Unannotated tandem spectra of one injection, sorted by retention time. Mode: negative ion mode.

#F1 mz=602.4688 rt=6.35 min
248.7548;32
250.7531;100
252.7516;16
272.7953;16
274.7933;26

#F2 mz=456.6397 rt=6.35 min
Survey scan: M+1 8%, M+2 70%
126.9057;100
250.7507;45
250.7610;36
252.7502;95
310.8800;55
350.8750;45

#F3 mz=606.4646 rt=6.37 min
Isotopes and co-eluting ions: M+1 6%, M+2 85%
126.9063;27
248.7565;12
250.7543;100
252.7523;85
254.7477;24
272.7979;28
274.7935;27
276.7917;17
286.7957;14
604.4637;15

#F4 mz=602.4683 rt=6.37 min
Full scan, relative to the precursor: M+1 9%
126.9055;65
248.7556;73
250.7536;100
274.7903;25

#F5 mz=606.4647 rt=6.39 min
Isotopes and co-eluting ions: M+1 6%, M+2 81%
126.9070;36
248.7576;20
250.7552;100
252.7466;50
252.7545;61
272.7941;24
274.7926;43

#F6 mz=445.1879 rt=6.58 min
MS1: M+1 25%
126.9055;100
254.9222;95

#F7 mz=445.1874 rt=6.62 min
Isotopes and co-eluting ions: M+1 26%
126.9036;100

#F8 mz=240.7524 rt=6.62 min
240.7511;100

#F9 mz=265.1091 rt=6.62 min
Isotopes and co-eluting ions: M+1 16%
265.1466;100

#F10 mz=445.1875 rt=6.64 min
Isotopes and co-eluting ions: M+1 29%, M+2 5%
126.9059;82
138.9401;100

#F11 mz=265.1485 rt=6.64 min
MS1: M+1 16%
265.1487;100

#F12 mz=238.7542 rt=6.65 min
221.0631;100
238.7525;75

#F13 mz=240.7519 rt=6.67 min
240.7535;100

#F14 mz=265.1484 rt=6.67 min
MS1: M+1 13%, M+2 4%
265.1479;100

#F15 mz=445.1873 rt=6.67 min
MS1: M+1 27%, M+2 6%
126.9058;85
429.2189;100

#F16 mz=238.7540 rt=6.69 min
221.0603;100
238.7533;77

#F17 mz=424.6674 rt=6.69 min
126.9053;100
277.1856;74

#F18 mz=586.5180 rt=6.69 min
126.9055;100

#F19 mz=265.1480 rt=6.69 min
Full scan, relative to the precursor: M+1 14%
265.1469;100

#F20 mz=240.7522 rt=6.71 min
240.7514;100

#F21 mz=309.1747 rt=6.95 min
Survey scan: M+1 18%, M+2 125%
309.1761;100

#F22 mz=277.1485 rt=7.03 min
277.1482;100

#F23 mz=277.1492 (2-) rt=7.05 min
277.1498;100
279.1509;7
458.3349;5

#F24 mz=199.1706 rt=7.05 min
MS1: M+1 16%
199.1693;100

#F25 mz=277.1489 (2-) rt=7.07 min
217.1135;5
277.1493;100
278.6561;6
457.3364;14
458.3369;5

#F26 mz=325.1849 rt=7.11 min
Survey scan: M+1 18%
325.1855;100

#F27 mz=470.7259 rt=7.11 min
126.9048;100
470.7222;59

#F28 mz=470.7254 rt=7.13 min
126.9042;84
470.7242;100

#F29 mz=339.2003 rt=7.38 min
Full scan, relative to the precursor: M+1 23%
321.9927;10
339.2015;100

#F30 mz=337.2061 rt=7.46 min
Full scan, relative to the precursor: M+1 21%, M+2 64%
337.2070;100

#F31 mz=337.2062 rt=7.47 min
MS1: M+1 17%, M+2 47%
337.2046;100
337.2214;16

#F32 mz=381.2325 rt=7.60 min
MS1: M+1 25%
365.1660;46
381.2305;100

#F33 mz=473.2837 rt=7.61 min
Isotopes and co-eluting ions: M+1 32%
126.9065;41
350.8712;20
473.2811;100

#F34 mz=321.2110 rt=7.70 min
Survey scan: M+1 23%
321.2124;100
321.2336;24

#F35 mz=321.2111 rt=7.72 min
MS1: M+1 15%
321.2108;100

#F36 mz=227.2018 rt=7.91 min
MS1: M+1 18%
227.2021;100

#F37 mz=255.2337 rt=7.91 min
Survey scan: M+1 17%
255.2342;100

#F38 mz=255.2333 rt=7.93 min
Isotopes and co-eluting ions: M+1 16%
255.2340;100

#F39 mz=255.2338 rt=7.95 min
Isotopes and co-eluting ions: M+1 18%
255.2332;100

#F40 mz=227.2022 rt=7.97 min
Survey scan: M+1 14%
227.2029;100

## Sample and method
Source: Asparagopsis taxiformis
Mass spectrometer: Bruker timsTOF
Sampling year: 2023
Material: gametophyte thalli
Extract: crude extract
Time: Summer
This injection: sample source: sample; month: 6
Title: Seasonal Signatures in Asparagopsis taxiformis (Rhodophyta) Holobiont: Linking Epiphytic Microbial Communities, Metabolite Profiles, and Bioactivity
